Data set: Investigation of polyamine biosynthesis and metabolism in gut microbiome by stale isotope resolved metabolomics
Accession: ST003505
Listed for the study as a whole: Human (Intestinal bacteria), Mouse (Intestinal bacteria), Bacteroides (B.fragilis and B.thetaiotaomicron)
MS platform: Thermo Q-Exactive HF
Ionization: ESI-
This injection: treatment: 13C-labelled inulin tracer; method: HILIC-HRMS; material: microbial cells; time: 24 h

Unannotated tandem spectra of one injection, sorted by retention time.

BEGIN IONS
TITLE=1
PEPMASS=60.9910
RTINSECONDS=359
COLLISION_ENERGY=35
60.991 100
END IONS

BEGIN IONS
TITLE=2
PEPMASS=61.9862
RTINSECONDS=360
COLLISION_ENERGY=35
61.986 100
58.950 1
57.006 1
END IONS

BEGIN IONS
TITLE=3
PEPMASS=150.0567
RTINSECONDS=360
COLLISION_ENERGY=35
105.064 100
108.018 78
132.046 48
106.067 48
150.057 38
133.049 22
83.023 3
END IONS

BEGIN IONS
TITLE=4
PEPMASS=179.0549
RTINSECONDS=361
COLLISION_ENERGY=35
91.048 100
90.045 66
60.034 55
179.055 50
134.062 30
117.027 28
61.018 25
118.011 22
135.065 13
161.044 13
74.022 8
100.001 7
59.012 4
END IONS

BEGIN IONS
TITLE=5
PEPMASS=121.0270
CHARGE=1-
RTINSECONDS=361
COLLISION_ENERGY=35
93.032 100
121.027 39
94.036 6
END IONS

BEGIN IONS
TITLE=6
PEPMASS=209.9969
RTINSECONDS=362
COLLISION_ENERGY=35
68.994 100
166.052 90
121.027 40
166.991 36
104.993 28
121.090 15
94.086 15
78.971 15
END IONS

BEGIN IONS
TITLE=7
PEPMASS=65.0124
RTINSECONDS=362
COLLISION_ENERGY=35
65.012 100
64.005 1
END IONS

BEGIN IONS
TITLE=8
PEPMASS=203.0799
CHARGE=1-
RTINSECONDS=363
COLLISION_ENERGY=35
116.048 100
203.080 71
74.022 42
142.064 30
72.007 26
159.090 22
117.051 8
END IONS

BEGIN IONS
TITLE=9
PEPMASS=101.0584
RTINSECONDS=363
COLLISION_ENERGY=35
101.058 100
56.994 12
60.991 5
END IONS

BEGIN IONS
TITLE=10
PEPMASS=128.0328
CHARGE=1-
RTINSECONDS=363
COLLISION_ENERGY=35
128.033 100
85.027 7
57.033 2
59.012 2
61.926 1
81.116 1
END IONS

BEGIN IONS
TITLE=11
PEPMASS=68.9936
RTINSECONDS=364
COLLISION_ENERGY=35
68.994 100
50.002 1
END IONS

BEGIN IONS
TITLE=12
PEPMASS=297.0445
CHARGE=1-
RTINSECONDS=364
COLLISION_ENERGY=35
297.044 100
149.007 98
264.982 51
281.013 26
265.982 10
282.992 9
150.007 6
282.014 6
223.025 5
74.988 4
92.999 3
END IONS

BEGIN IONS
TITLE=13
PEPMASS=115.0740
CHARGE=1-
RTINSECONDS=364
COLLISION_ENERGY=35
115.074 100
83.012 25
71.012 16
71.048 1
84.015 1
72.015 1
END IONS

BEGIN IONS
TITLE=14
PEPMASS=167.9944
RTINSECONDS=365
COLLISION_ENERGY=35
68.994 100
69.997 3
END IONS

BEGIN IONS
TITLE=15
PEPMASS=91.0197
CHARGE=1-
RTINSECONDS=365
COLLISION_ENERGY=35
74.989 100
91.020 27
75.960 6
59.965 5
75.988 3
END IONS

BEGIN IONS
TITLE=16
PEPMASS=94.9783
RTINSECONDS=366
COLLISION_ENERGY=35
76.968 100
94.978 78
77.967 5
END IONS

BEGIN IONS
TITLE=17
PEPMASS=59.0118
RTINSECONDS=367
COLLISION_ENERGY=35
59.012 100
57.974 1
END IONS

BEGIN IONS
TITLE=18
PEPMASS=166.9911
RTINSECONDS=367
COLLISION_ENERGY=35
68.994 100
166.991 6
END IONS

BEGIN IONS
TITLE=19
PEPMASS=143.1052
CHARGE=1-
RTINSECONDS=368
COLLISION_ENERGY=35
143.105 100
99.043 4
82.028 3
99.923 1
80.915 1
100.074 1
83.012 1
100.924 1
116.069 1
END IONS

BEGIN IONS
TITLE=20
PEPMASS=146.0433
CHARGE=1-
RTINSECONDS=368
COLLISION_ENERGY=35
104.061 100
103.057 90
130.040 81
129.037 16
105.064 15
131.043 15
102.054 14
129.017 10
85.027 5
END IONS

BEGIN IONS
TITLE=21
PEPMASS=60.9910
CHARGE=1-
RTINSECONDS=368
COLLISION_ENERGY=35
60.991 100
END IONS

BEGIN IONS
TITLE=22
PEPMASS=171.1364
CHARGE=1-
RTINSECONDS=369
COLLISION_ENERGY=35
171.137 100
78.957 27
127.074 7
127.049 3
96.958 3
99.054 2
96.967 2
143.044 1
END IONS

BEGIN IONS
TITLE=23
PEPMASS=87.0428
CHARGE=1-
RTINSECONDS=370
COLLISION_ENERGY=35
87.043 100
59.012 1
END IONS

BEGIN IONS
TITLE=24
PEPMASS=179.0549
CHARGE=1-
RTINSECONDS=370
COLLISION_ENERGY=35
91.048 100
90.045 58
60.034 54
179.055 41
134.062 27
117.027 24
61.018 22
118.011 19
161.044 14
135.065 11
163.037 10
119.048 8
74.022 7
100.001 7
117.055 5
73.027 5
73.018 4
89.022 4
116.051 3
END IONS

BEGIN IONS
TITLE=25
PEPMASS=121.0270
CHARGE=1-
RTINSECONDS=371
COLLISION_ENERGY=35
93.032 100
121.027 40
94.035 6
END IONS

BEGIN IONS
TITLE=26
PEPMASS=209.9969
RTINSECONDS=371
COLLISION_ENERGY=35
166.052 100
68.994 83
166.991 65
104.993 21
121.027 16
170.987 14
165.049 12
62.915 12
89.008 12
END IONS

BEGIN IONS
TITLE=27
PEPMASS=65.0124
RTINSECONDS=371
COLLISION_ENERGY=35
65.012 100
64.005 2
63.990 1
END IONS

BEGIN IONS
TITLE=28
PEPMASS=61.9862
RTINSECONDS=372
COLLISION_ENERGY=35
60.991 100
61.986 88
END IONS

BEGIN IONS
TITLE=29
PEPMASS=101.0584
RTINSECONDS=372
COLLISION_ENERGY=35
101.058 100
56.994 10
60.991 4
70.081 1
END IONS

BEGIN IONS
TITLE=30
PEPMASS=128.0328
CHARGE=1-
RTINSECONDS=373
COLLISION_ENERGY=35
128.033 100
85.027 12
55.048 2
END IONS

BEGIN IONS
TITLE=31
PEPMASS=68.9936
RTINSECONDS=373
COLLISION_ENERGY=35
68.994 100
50.002 1
62.039 1
END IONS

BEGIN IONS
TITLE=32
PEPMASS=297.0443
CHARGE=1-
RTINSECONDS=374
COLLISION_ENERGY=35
297.044 100
149.007 82
264.982 47
281.013 23
265.983 8
282.993 6
282.014 5
150.007 5
223.026 4
74.988 3
END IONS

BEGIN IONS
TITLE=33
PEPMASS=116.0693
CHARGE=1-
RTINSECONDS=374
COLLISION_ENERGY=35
116.069 100
73.027 8
60.991 3
83.012 2
99.924 1
71.012 1
71.048 1
END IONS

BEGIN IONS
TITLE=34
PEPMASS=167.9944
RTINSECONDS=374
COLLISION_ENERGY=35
68.994 100
69.997 3
END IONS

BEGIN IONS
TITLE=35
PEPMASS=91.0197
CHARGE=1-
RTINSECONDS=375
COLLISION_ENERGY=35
74.989 100
91.020 33
75.960 8
59.965 6
75.988 3
END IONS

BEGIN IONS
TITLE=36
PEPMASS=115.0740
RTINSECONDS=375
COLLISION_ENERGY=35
115.074 100
83.012 22
71.012 9
59.012 2
84.016 1
END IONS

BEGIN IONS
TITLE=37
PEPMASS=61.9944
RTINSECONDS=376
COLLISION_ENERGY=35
60.991 100
61.986 87
END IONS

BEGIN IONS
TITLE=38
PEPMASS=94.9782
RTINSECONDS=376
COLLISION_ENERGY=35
94.978 100
76.968 76
77.967 4
END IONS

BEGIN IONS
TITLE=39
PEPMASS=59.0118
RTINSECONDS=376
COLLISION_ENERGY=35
59.012 100
57.974 1
END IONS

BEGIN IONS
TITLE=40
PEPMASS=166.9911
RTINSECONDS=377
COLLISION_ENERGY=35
68.994 100
166.991 7
END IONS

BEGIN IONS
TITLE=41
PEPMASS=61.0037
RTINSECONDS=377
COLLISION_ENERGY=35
60.991 100
END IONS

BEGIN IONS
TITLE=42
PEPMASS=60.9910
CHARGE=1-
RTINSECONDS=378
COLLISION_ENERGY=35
60.991 100
END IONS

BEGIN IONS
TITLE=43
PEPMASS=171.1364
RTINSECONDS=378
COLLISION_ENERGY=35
171.136 100
78.957 26
127.074 6
96.958 3
127.049 2
99.054 2
96.967 2
END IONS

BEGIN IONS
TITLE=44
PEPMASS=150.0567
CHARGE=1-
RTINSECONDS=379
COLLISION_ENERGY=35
105.064 100
132.046 52
106.067 46
150.057 40
133.050 21
118.897 14
104.060 5
108.018 5
131.043 4
END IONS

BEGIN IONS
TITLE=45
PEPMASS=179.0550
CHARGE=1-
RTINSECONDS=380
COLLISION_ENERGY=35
91.048 100
90.045 55
60.034 52
179.055 40
134.062 26
117.027 21
61.018 21
118.011 19
161.044 12
135.065 12
100.001 6
74.022 5
119.048 5
163.038 4
117.055 4
73.018 4
116.051 4
59.012 3
END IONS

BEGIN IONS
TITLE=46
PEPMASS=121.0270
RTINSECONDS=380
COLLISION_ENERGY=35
93.032 100
121.027 40
94.036 6
END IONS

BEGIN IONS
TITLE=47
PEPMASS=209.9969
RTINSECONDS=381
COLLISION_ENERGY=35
166.052 100
68.993 82
166.991 69
104.993 25
121.027 23
END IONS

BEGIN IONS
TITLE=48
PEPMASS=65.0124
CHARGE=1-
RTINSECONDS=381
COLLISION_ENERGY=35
65.012 100
64.005 2
63.991 1
END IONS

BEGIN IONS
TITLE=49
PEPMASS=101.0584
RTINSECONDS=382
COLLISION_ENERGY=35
101.058 100
56.994 12
60.991 5
57.032 1
65.967 1
END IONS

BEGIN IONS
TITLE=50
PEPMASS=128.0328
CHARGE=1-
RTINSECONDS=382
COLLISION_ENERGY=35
128.033 100
85.027 3
82.028 3
83.011 3
101.022 2
115.980 2
76.049 2
END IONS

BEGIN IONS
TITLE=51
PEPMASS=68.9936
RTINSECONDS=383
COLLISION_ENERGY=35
68.994 100
50.002 1
END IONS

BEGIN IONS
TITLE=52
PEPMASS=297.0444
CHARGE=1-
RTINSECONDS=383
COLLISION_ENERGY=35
297.045 100
149.007 95
264.982 53
281.013 28
282.992 9
265.982 8
150.007 6
223.025 5
282.015 5
74.988 3
92.999 3
END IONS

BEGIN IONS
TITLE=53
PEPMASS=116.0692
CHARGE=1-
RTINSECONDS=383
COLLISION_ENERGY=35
116.069 100
73.027 3
83.012 1
END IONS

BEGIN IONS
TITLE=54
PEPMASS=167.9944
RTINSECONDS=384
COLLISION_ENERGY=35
68.994 100
END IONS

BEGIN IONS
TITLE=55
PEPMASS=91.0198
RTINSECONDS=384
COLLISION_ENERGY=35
74.989 100
91.020 35
75.960 7
59.965 5
75.988 4
END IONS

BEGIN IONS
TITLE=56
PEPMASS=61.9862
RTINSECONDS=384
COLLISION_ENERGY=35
60.991 100
61.986 72
END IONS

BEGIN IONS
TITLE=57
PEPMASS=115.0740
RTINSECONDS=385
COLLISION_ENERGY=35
115.074 100
83.011 13
71.012 6
59.012 3
END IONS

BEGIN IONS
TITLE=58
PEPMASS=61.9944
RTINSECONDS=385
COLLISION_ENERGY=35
60.991 100
61.986 70
END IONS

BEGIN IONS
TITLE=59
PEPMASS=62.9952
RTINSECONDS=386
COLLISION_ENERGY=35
61.986 100
62.995 6
END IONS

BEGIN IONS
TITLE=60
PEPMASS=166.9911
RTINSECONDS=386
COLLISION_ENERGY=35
68.994 100
166.991 7
END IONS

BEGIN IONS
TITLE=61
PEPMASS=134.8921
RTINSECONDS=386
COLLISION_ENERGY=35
134.892 100
91.048 39
118.011 10
90.045 7
75.006 4
74.022 3
117.027 3
99.923 2
73.019 2
END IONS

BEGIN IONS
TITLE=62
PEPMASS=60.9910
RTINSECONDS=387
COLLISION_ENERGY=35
60.991 100
55.964 1
END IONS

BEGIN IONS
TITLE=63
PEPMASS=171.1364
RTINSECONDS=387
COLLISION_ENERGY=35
171.136 100
78.957 27
127.074 7
96.958 3
96.967 2
99.054 2
127.049 2
143.043 1
END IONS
